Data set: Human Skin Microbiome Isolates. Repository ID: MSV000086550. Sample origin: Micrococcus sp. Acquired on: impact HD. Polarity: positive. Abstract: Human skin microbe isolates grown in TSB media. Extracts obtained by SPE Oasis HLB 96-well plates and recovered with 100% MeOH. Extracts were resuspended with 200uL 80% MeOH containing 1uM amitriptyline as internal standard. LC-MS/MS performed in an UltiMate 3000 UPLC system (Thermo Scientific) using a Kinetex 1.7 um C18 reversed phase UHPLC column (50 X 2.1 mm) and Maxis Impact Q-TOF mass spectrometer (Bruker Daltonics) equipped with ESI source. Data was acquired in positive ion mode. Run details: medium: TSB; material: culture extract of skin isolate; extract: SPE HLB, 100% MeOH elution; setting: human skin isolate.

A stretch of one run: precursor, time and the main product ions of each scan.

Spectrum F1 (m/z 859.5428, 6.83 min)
**40-100%** 859.545
**0-10%** 857.211

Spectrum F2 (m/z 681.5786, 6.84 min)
**40-100%** 115.058; 351.293
**10-40%** 116.041; 133.070; 311.284; 352.278; 369.304; 370.307; 681.578
**0-10%** 70.031; 116.060; 159.055; 283.252; 297.266; 312.287; 333.284; 353.268; 509.457

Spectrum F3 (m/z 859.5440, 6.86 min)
**40-100%** 859.542
**0-10%** 127.014; 288.993; 689.543; 739.453; 857.195

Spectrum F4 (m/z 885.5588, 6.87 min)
**40-100%** 885.559
**0-10%** 194.984; 233.107; 717.473; 767.474

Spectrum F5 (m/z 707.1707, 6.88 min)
**40-100%** 707.172
**10-40%** 537.486
**0-10%** 115.059; 137.108; 194.983; 223.046; 299.050; 299.248; 300.051; 301.043; 355.060; 356.062; 357.060; 361.016; 373.080; 431.079; 535.473; 538.488

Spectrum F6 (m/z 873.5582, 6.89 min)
**40-100%** 873.560
**0-10%** 537.493; 707.169; 739.464; 871.539

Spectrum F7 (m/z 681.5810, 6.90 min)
**40-100%** 115.058; 681.576
**10-40%** 159.057; 311.283; 333.280; 351.291; 352.281; 355.063; 359.018; 369.301; 370.305
**0-10%** 70.030; 116.044; 116.060; 133.071; 225.029; 353.281; 537.488

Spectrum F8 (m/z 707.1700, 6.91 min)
**40-100%** 707.170
**10-40%** 537.485
**0-10%** 223.047; 225.026; 226.025; 285.000; 299.054; 300.051; 301.051; 355.060; 356.060; 357.059; 358.058; 359.019; 360.018; 361.019; 431.085; 538.490

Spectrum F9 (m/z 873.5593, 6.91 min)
**40-100%** 873.559

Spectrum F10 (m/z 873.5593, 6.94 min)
**40-100%** 873.559

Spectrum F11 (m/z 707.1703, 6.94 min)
**40-100%** 707.170
**10-40%** 537.485
**0-10%** 223.045; 281.039; 286.996; 299.051; 299.246; 300.054; 301.050; 302.050; 355.064; 357.060; 358.060; 359.020; 360.025; 361.014; 538.483; 664.453

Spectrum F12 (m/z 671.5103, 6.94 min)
**40-100%** 115.058; 283.250; 285.229; 299.247; 311.284; 351.290; 352.293; 355.239; 369.256; 668.569
**10-40%** 108.999; 137.108; 353.282; 369.302; 370.258; 370.307; 669.572; 669.624

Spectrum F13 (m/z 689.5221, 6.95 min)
**40-100%** 127.012; 145.025; 211.189; 355.238; 369.255; 686.440
**10-40%** 84.996; 97.070; 108.999; 109.072; 111.087; 123.090; 137.106; 356.243; 370.258; 373.250; 387.266; 687.443

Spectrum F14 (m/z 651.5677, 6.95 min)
**40-100%** 115.059; 351.290; 369.302; 651.566
**10-40%** 70.030; 116.043; 133.072; 237.206; 333.281; 352.281; 370.309; 387.316
**0-10%** 283.254; 311.284; 334.278; 353.282; 397.333; 633.555

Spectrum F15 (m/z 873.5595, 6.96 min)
**40-100%** 873.559

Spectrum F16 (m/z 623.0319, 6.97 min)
**40-100%** 540.004; 623.032
**10-40%** 393.964; 413.971; 415.966; 455.982; 475.990; 477.985; 541.005; 558.016
**0-10%** 289.930; 291.926; 331.942; 351.949; 353.947; 373.957; 457.981; 478.983

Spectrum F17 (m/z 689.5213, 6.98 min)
**40-100%** 145.025; 211.187; 355.240; 369.255; 686.441
**10-40%** 84.996; 95.054; 108.999; 109.073; 111.088; 123.090; 127.012; 137.108; 225.203; 370.259; 373.252; 387.264; 687.443

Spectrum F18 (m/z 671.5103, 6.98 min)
**40-100%** 108.999; 115.059; 211.188; 283.250; 285.228; 299.247; 311.284; 352.294; 355.238; 369.255
**10-40%** 95.054; 183.042; 300.248; 353.279; 356.244; 369.303; 370.309; 668.565

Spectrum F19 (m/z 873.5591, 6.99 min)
**40-100%** 873.559

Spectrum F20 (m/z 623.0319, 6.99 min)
**40-100%** 540.004; 623.032
**10-40%** 331.944; 393.964; 413.971; 415.966; 455.984; 475.990; 477.985; 558.014
**0-10%** 289.930; 351.951; 353.947; 373.956; 395.959; 457.978; 478.977; 541.006

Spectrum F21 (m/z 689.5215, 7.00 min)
**40-100%** 145.025; 211.188; 355.239; 369.255; 686.440
**10-40%** 84.995; 97.070; 108.999; 109.072; 123.089; 127.012; 137.108; 225.204; 356.244; 370.257; 373.251; 387.266; 687.444

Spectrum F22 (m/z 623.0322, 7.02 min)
**40-100%** 540.004; 623.032
**10-40%** 331.944; 393.964; 413.970; 415.966; 455.983; 475.991; 477.985; 541.008; 558.015
**0-10%** 269.923; 289.931; 333.939; 351.950; 353.946; 373.956; 457.978

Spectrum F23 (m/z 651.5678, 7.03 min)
**40-100%** 115.059; 351.292; 369.303
**10-40%** 116.044; 237.206; 333.279; 352.279; 370.309; 387.317; 397.335; 651.568
**0-10%** 70.030; 116.059; 309.280; 353.284; 398.343; 479.406; 633.552

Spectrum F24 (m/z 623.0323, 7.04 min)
**40-100%** 540.003; 623.032
**10-40%** 331.944; 393.963; 413.971; 415.967; 455.983; 475.990; 477.985; 558.015
**0-10%** 289.931; 290.914; 291.926; 351.951; 373.958; 457.978; 541.004

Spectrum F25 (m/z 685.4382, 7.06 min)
**40-100%** 685.437
**10-40%** 369.255
**0-10%** 84.996; 95.054; 108.999; 115.058; 123.089; 127.013; 145.025; 207.191; 211.187; 225.203; 299.246; 351.291; 352.298; 355.239; 387.265; 682.579

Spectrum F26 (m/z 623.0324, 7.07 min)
**40-100%** 540.003; 623.032
**10-40%** 331.943; 393.963; 413.971; 415.967; 455.982; 475.989; 477.986; 558.016
**0-10%** 269.924; 289.930; 291.927; 351.951; 353.945; 395.960; 478.985; 541.007

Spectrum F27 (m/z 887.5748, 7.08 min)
**40-100%** 887.575
**0-10%** 369.253

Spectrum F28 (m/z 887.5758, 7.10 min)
**40-100%** 887.575

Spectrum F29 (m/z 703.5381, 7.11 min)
**40-100%** 145.025; 369.255
**10-40%** 84.996; 108.999; 109.072; 111.088; 123.090; 127.012; 137.107; 151.124; 207.193; 225.204; 243.216; 299.246; 370.259; 387.265
**0-10%** 95.055; 125.106

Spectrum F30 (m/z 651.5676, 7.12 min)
**40-100%** 115.058; 351.290; 369.302; 651.567
**10-40%** 70.030; 116.043; 133.071; 237.206; 283.251; 333.282; 334.289; 352.280; 370.304; 387.311; 397.335
**0-10%** 116.060; 135.092; 353.281

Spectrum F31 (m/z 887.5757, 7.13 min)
**40-100%** 887.575

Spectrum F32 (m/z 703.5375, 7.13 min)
**40-100%** 145.025; 369.255; 387.266
**10-40%** 84.995; 95.055; 108.999; 109.073; 111.088; 123.090; 127.012; 137.107; 151.124; 207.192; 225.203; 299.246; 370.258
**0-10%** 97.071; 243.216

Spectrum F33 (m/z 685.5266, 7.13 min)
**40-100%** 299.246; 369.255
**10-40%** 95.054; 108.999; 109.072; 115.059; 123.091; 127.013; 137.107; 225.202; 300.250; 327.240; 370.258
**0-10%** 83.053; 183.044; 201.058; 355.240; 682.582

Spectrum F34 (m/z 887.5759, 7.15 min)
**40-100%** 887.575
**0-10%** 194.983

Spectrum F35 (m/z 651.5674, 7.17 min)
**40-100%** 115.058; 351.289; 369.304
**10-40%** 116.042; 133.070; 237.204; 333.280; 352.282; 370.305; 387.313; 397.331; 651.566
**0-10%** 70.030; 95.055; 159.055; 265.237; 334.282; 353.280

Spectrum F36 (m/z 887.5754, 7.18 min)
**40-100%** 887.575

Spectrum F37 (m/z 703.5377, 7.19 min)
**40-100%** 145.025; 369.254
**10-40%** 84.996; 95.055; 97.071; 108.999; 109.072; 111.088; 123.089; 125.106; 127.013; 137.108; 207.192; 225.204; 243.217; 299.247; 370.257; 387.268

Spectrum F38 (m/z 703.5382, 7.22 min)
**40-100%** 145.025; 369.256
**10-40%** 84.996; 95.055; 109.000; 109.072; 123.090; 127.013; 137.106; 151.126; 194.983; 225.205; 299.247; 355.240; 370.259; 387.265; 388.272; 607.390

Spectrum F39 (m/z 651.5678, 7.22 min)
**40-100%** 115.058; 351.291; 369.301; 651.566
**10-40%** 70.030; 116.042; 237.205; 333.278; 352.282; 370.304; 387.313; 397.336
**0-10%** 119.057; 133.071; 159.051; 283.249; 479.410; 633.560

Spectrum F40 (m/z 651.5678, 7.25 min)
**40-100%** 115.059; 351.291; 369.302
**10-40%** 116.042; 237.205; 333.281; 352.282; 370.305; 387.311; 397.335; 651.566
**0-10%** 70.030; 116.062; 133.071; 159.055; 334.281; 353.276; 479.401

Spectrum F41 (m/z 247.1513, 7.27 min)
**40-100%** 124.059
**10-40%** 148.063; 165.091
**0-10%** 83.029; 107.031; 120.054; 125.064; 154.049

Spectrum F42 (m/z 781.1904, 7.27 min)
**40-100%** 781.192
**10-40%** 355.062; 356.063; 357.060
**0-10%** 105.041; 167.033; 223.046; 284.997; 286.993; 299.048; 300.048; 301.046; 359.019; 360.020; 361.019; 371.095; 431.079; 447.112

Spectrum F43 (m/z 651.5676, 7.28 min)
**40-100%** 115.059; 351.292; 369.303; 651.567
**10-40%** 116.042; 237.207; 352.279; 353.278; 370.305; 387.313
**0-10%** 70.030; 116.062; 133.072; 159.053; 333.283; 397.335; 442.257; 633.554

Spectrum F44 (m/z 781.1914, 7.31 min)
**40-100%** 781.191
**10-40%** 299.050; 355.059; 357.061
**0-10%** 194.985; 284.996; 300.057; 301.052; 356.061; 359.021; 361.022; 372.092; 373.095; 431.074; 495.262; 551.334; 607.393; 663.455

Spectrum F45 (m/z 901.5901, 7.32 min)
**40-100%** 901.591
**0-10%** 901.431

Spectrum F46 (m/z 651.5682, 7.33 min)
**40-100%** 115.059; 351.291; 369.303
**10-40%** 116.044; 237.205; 333.280; 352.277; 387.317; 397.339; 651.567
**0-10%** 133.073; 159.052; 283.248; 334.280; 370.301; 398.336; 633.552; 649.425

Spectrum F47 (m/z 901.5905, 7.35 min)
**40-100%** 901.590
**0-10%** 194.985; 685.443; 731.487; 739.537

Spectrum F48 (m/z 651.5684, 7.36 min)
**40-100%** 115.058; 351.292; 369.302
**10-40%** 70.030; 116.042; 237.205; 333.279; 352.277; 397.333; 651.567
**0-10%** 133.071; 141.039; 265.236; 269.236; 309.278; 353.280; 370.312; 387.315

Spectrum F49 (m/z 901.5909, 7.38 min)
**40-100%** 901.592
**0-10%** 194.982; 739.499

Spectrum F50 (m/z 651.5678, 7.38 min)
**40-100%** 115.058; 351.292; 651.566
**10-40%** 116.042; 237.206; 333.279; 352.291; 369.302; 370.308; 387.313
**0-10%** 70.031; 116.062; 133.071; 353.280; 397.333; 398.345; 648.460; 648.735

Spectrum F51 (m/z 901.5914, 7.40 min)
**40-100%** 901.592
**0-10%** 194.983; 216.907; 387.260; 685.451; 731.487; 739.504; 761.478

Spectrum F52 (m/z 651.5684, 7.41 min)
**40-100%** 115.059; 351.292
**10-40%** 133.072; 333.278; 352.279; 369.302; 370.303; 387.313; 651.563
**0-10%** 116.043; 116.062; 141.042; 237.208; 283.252; 353.279; 397.331; 633.553; 648.465

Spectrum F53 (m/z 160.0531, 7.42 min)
**40-100%** 130.039
**10-40%** 115.027; 117.030; 131.042; 132.054; 143.048; 160.053
**0-10%** 103.024; 105.043; 158.063

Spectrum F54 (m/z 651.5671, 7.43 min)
**40-100%** 115.059; 351.292; 369.301
**10-40%** 116.042; 237.206; 333.279; 352.278; 370.306; 397.334; 648.463; 651.570
**0-10%** 70.031; 116.061; 159.052; 353.283; 387.311; 648.742; 649.466

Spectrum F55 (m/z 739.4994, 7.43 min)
**40-100%** 739.498
**10-40%** 497.269
**0-10%** 190.883; 194.983; 198.955; 299.244; 453.273; 469.272; 470.274; 498.270; 499.274; 551.497; 552.496; 563.469; 564.467; 569.393; 685.443; 737.517

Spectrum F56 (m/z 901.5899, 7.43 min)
**40-100%** 901.592
**0-10%** 145.023; 194.983; 685.438; 731.495; 739.504; 753.460; 761.480; 762.484

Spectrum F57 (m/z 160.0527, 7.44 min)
**40-100%** 130.038
**10-40%** 115.027; 117.029; 131.044; 132.055; 142.040; 143.049; 160.053
**0-10%** 116.031; 133.027; 158.038

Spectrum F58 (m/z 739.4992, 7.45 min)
**40-100%** 739.499
**10-40%** 497.269
**0-10%** 123.090; 194.984; 198.954; 198.999; 299.247; 435.269; 469.269; 498.265; 499.276; 551.501; 563.465; 564.461; 569.387; 605.470; 607.397; 685.445

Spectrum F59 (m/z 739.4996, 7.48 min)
**40-100%** 739.500
**10-40%** 194.984; 497.269
**0-10%** 190.882; 198.954; 216.906; 299.247; 470.273; 498.282; 515.276; 551.497; 563.460; 565.521; 736.501; 737.508

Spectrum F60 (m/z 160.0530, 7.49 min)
**40-100%** 130.039
**10-40%** 115.025; 117.031; 132.055; 143.048; 160.053
**0-10%** 116.027; 131.045; 142.039; 144.039
